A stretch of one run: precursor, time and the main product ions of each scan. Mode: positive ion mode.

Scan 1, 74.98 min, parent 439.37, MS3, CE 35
mass/charge:
211.020, 183.174, 154.971, 137.329
INTENSITY:
100, 31, 15, 11

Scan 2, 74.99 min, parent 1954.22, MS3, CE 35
mass/charge:
1952.628, 1951.024, 1946.559, 1938.901, 1928.011, 1924.517, 1914.818, 1913.264, 1895.709, 1893.920, 1884.602, 1879.282, 1877.839, 1876.180, 1870.476, 1865.053, 1859.325, 1857.456, 1856.641, 1852.998, 1843.379, 1746.796
INTENSITY:
71, 37, 19, 29, 100, 8, 25, 8, 9, 9, 13, 16, 18, 17, 21, 9, 35, 77, 8, 15, 20, 36

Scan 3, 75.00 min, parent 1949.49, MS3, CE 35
mass/charge:
1947.490, 1945.925, 1944.112, 1943.445, 1940.732, 1934.042, 1931.391, 1930.081, 1927.088, 1925.622, 1923.996, 1921.741, 1919.722, 1917.320, 1916.296, 1910.156, 1892.596, 1891.837, 1876.038, 1842.094, 1775.766, 1735.350
INTENSITY:
17, 19, 9, 67, 44, 8, 15, 9, 11, 11, 81, 100, 24, 14, 19, 10, 19, 17, 32, 9, 16, 11

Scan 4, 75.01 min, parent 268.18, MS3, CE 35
mass/charge:
252.113, 212.138
INTENSITY:
5, 100

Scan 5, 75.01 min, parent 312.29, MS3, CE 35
mass/charge:
294.159, 266.182, 131.993, 80.849
INTENSITY:
46, 100, 56, 4

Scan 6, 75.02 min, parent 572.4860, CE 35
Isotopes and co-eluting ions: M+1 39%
mass/charge:
554.314, 439.393, 411.494, 383.350, 327.340, 299.347
INTENSITY:
9, 100, 34, 37, 57, 19

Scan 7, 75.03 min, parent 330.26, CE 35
mass/charge:
312.248
INTENSITY:
100

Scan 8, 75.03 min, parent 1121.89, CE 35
mass/charge:
1104.714, 1094.795, 1093.698, 1092.270, 1073.669, 1008.676, 999.465, 991.085, 990.214, 946.108, 925.367, 898.530, 890.139, 880.453, 878.240, 831.008, 814.726, 782.379, 773.361, 683.082, 633.082, 354.194
INTENSITY:
9, 28, 15, 100, 9, 20, 14, 16, 56, 15, 16, 12, 11, 15, 19, 11, 18, 10, 13, 11, 22, 12

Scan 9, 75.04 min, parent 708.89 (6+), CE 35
mass/charge:
1998.726, 1994.194, 1992.985, 1976.261, 1972.593, 1966.855, 1965.682, 1954.473, 1951.251, 1921.585, 1886.536, 1885.935, 1866.970, 976.788, 951.930, 828.270, 801.802, 798.331, 795.842, 781.730, 735.964, 687.065
INTENSITY:
11, 21, 23, 39, 16, 37, 21, 11, 100, 42, 18, 10, 11, 18, 26, 10, 32, 10, 11, 12, 10, 13

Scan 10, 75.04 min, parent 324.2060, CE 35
mass/charge:
268.238
INTENSITY:
100

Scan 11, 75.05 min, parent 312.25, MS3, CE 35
mass/charge:
294.043, 266.107, 131.941
INTENSITY:
38, 97, 100

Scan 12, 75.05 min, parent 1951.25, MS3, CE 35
mass/charge:
1948.597, 1947.657, 1945.143, 1942.352, 1938.482, 1935.792, 1931.348, 1928.533, 1925.588, 1915.968, 1914.946, 1913.459, 1905.705, 1904.602, 1903.177, 1889.902, 1886.126, 1882.628, 1875.784, 1844.223, 1822.969, 1735.666
INTENSITY:
9, 9, 8, 47, 8, 15, 16, 19, 62, 100, 18, 8, 29, 19, 16, 27, 10, 17, 8, 23, 10, 8

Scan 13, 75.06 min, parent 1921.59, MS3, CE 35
mass/charge:
1915.410, 1914.561, 1912.229, 1910.474, 1909.427, 1905.138, 1903.128, 1901.550, 1899.385, 1890.990, 1889.043, 1883.071, 1881.346, 1875.611, 1868.032, 1861.290, 1849.232, 1848.334, 1828.014, 1783.777, 1761.812, 1705.892
INTENSITY:
6, 7, 18, 7, 100, 10, 42, 19, 6, 53, 25, 11, 14, 5, 9, 77, 69, 7, 7, 6, 5, 7

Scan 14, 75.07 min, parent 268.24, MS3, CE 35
mass/charge:
252.210, 212.143
INTENSITY:
5, 100

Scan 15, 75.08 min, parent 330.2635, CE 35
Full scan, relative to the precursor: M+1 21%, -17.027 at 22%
mass/charge:
312.240
INTENSITY:
100

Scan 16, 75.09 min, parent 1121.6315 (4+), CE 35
mass/charge:
1995.356, 1993.472, 1990.656, 1985.437, 1983.359, 1980.412, 1979.164, 1971.553, 1968.923, 1964.846, 1946.234, 1941.972, 1923.496, 1889.352, 1512.170, 1418.736, 1383.986, 1348.557, 1247.892, 1196.018, 1073.786, 990.093
INTENSITY:
100, 60, 35, 30, 26, 57, 19, 30, 16, 58, 26, 22, 31, 19, 28, 48, 20, 28, 74, 31, 35, 41

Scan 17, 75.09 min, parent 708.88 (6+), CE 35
mass/charge:
1998.285, 1995.908, 1993.698, 1986.996, 1983.291, 1982.668, 1978.633, 1969.226, 1965.414, 1961.047, 1959.602, 1947.893, 1906.407, 1902.879, 1901.257, 1001.601, 976.679, 951.753, 802.047, 798.355, 775.853, 692.388
INTENSITY:
12, 8, 23, 15, 15, 12, 16, 11, 100, 25, 9, 37, 17, 21, 18, 8, 26, 13, 9, 10, 8, 9

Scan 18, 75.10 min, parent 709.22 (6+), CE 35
mass/charge:
1994.485, 1984.970, 1982.772, 1970.561, 1956.123, 1949.194, 1865.654, 1863.120, 1001.415, 977.033, 976.260, 882.455, 828.052, 821.345, 801.993, 801.328, 795.537, 794.681, 781.362, 761.829, 692.348, 686.881
INTENSITY:
23, 50, 30, 30, 29, 24, 60, 44, 60, 68, 35, 23, 34, 37, 80, 32, 24, 25, 100, 38, 48, 24

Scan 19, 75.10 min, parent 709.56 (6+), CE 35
mass/charge:
1996.721, 1995.484, 1994.438, 1992.454, 1985.111, 1979.329, 1977.565, 1964.043, 1961.686, 1001.216, 976.560, 951.871, 865.318, 802.007, 801.393, 798.311, 795.627, 781.333, 776.122, 764.542, 692.236, 690.592
INTENSITY:
31, 77, 73, 49, 100, 48, 30, 41, 76, 46, 88, 47, 26, 64, 39, 23, 26, 36, 49, 31, 52, 24

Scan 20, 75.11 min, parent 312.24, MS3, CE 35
mass/charge:
294.105, 266.308, 132.045
INTENSITY:
32, 100, 63

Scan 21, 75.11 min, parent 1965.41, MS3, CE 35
mass/charge:
1961.776, 1957.108, 1956.134, 1955.039, 1953.259, 1950.160, 1948.799, 1947.771, 1944.368, 1939.969, 1938.796, 1932.422, 1929.810, 1922.154, 1917.220, 1907.800, 1906.155, 1856.572, 1835.887, 1819.302, 1808.801, 1114.783
INTENSITY:
59, 34, 92, 59, 48, 32, 31, 48, 42, 92, 100, 28, 31, 94, 35, 46, 28, 32, 33, 72, 60, 32

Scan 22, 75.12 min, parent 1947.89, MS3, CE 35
mass/charge:
1943.681, 1932.334, 1931.038, 1930.327, 1924.330, 1922.717, 1920.460, 1915.795, 1910.978, 1901.383, 1898.912, 1892.251, 1891.165, 1889.676, 1886.170, 1880.913, 1846.189, 1820.203
INTENSITY:
7, 12, 19, 6, 4, 9, 34, 100, 13, 5, 5, 6, 7, 15, 6, 5, 4, 11

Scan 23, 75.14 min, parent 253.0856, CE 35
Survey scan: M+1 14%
mass/charge:
239.077, 238.156, 236.229, 234.743, 225.146, 217.270, 196.920, 193.984, 188.894, 183.087, 182.091, 179.945, 178.956, 176.865, 152.955, 152.105, 151.039, 129.042, 107.073
INTENSITY:
14, 29, 5, 19, 34, 18, 9, 4, 5, 12, 6, 4, 7, 4, 4, 6, 100, 12, 5

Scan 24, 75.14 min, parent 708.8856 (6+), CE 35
mass/charge:
1999.941, 1995.102, 1989.806, 1985.170, 1983.314, 1979.494, 1974.687, 1962.248, 1931.982, 1911.366, 1890.905, 1002.092, 976.377, 801.515, 798.291, 795.676, 781.511, 776.377, 758.441, 754.496, 738.993, 736.210
INTENSITY:
100, 32, 13, 16, 15, 30, 23, 18, 26, 14, 13, 13, 25, 25, 25, 15, 19, 15, 14, 15, 17, 14

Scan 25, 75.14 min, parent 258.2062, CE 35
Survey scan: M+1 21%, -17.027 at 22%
mass/charge:
240.067, 211.965, 132.034, 85.922
INTENSITY:
100, 27, 73, 6

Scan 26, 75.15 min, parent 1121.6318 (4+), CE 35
mass/charge:
1999.917, 1998.794, 1994.901, 1992.503, 1991.350, 1989.491, 1984.365, 1982.755, 1980.992, 1979.580, 1976.359, 1975.720, 1974.183, 1968.166, 1960.525, 1349.036, 1348.345, 1247.896, 1196.056, 1092.399, 1073.871, 990.078
INTENSITY:
21, 100, 15, 11, 28, 8, 14, 48, 9, 9, 36, 10, 7, 21, 10, 7, 18, 13, 6, 8, 6, 6

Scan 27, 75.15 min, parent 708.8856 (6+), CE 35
mass/charge:
1999.487, 1986.089, 1983.148, 1976.213, 1975.537, 1968.182, 1952.795, 1940.670, 1912.311, 1864.597, 1001.419, 976.638, 952.006, 940.858, 827.664, 802.168, 801.398, 798.753, 798.037, 795.790, 781.145, 761.495
INTENSITY:
33, 40, 25, 100, 19, 17, 19, 30, 24, 25, 42, 66, 31, 18, 29, 39, 36, 16, 36, 28, 41, 23

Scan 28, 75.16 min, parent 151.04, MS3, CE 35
mass/charge:
79.058
INTENSITY:
100

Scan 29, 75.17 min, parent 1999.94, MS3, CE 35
mass/charge:
1997.842, 1995.062, 1992.010, 1991.396, 1988.803, 1987.395, 1985.380, 1979.259, 1962.042, 1950.946, 1949.597, 1946.605, 1938.457, 1915.602, 1913.236, 1912.002, 1904.716, 1880.076, 1876.596, 1874.063, 1866.810, 1848.738
INTENSITY:
10, 100, 23, 11, 21, 13, 13, 14, 23, 9, 17, 32, 9, 11, 9, 8, 7, 20, 7, 22, 7, 19

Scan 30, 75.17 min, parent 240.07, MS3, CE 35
mass/charge:
222.150, 212.021, 86.031
INTENSITY:
7, 100, 5

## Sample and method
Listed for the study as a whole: food metagenome, blank sample
Mass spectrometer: LTQ-FT (Thermo Fisher Scientific)
Sample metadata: organism: food metagenome; food: Cheese (Parmesan)
Title: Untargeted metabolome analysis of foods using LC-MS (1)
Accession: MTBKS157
